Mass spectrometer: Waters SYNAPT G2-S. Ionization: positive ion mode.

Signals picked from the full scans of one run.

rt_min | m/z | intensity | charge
13.17 | 1181.572 | 3.4e4 | -
13.17 | 1112.609 | 3.2e4 | -
13.17 | 1100.428 | 2.9e4 | 1
13.17 | 1170.328 | 2.9e4 | -
13.17 | 1112.253 | 2.8e4 | -
13.17 | 1181.703 | 2.5e4 | -
13.17 | 1112.500 | 2.5e4 | -
13.17 | 1097.604 | 2.4e4 | -
13.17 | 1097.953 | 2.2e4 | -
13.17 | 1097.480 | 2.2e4 | -
13.17 | 1170.583 | 2.0e4 | -
13.17 | 1169.654 | 1.9e4 | -
13.17 | 1101.321 | 1.6e4 | -
13.17 | 1112.429 | 1.6e4 | -
13.17 | 1169.076 | 1.5e4 | 2
13.17 | 1112.373 | 1.4e4 | -
13.17 | 1102.199 | 1.3e4 | -
13.17 | 1170.696 | 1.3e4 | -
13.17 | 1097.545 | 1.2e4 | -
13.17 | 1100.010 | 1.2e4 | 1
13.17 | 1097.368 | 1.2e4 | -
13.17 | 1039.229 | 1.1e4 | 3
13.17 | 1166.016 | 1.1e4 | 2
13.17 | 1101.895 | 1.1e4 | -
13.17 | 1101.181 | 9.6e3 | -
13.17 | 982.224 | 8.9e3 | -
13.20 | 1100.492 | 5.3e4 | -
13.20 | 1040.573 | 4.0e4 | -
13.20 | 1166.258 | 4.0e4 | -
13.20 | 1101.253 | 3.8e4 | -
13.20 | 1169.766 | 3.6e4 | 2
13.20 | 1097.840 | 3.1e4 | -
13.20 | 1181.976 | 3.0e4 | -
13.20 | 1039.290 | 3.0e4 | -
13.20 | 1036.673 | 2.8e4 | -
13.20 | 1169.504 | 2.4e4 | 1
13.20 | 1169.200 | 2.3e4 | 1
13.20 | 1168.831 | 2.3e4 | -
13.20 | 1097.895 | 2.2e4 | -
13.20 | 1101.782 | 2.1e4 | -
13.20 | 1036.734 | 1.8e4 | -
13.20 | 1166.137 | 1.8e4 | -
13.20 | 1165.950 | 1.7e4 | -
13.20 | 1169.391 | 1.7e4 | 1
13.20 | 1166.578 | 1.6e4 | -
13.20 | 1050.573 | 1.6e4 | -
13.20 | 1101.300 | 1.5e4 | -
13.20 | 1181.827 | 1.4e4 | -
13.20 | 1169.695 | 1.2e4 | 3
13.20 | 1169.946 | 1.1e4 | -
13.20 | 1098.079 | 1.1e4 | -
13.20 | 1040.394 | 1.0e4 | -
13.20 | 1100.246 | 1.0e4 | -
13.20 | 1098.018 | 9.8e3 | -
13.20 | 1050.628 | 9.0e3 | -
13.20 | 1036.567 | 8.6e3 | 3
13.22 | 1166.272 | 9.2e3 | -
13.23 | 1170.835 | 1.8e4 | -
13.29 | 113.964 | 1.3e4 | -
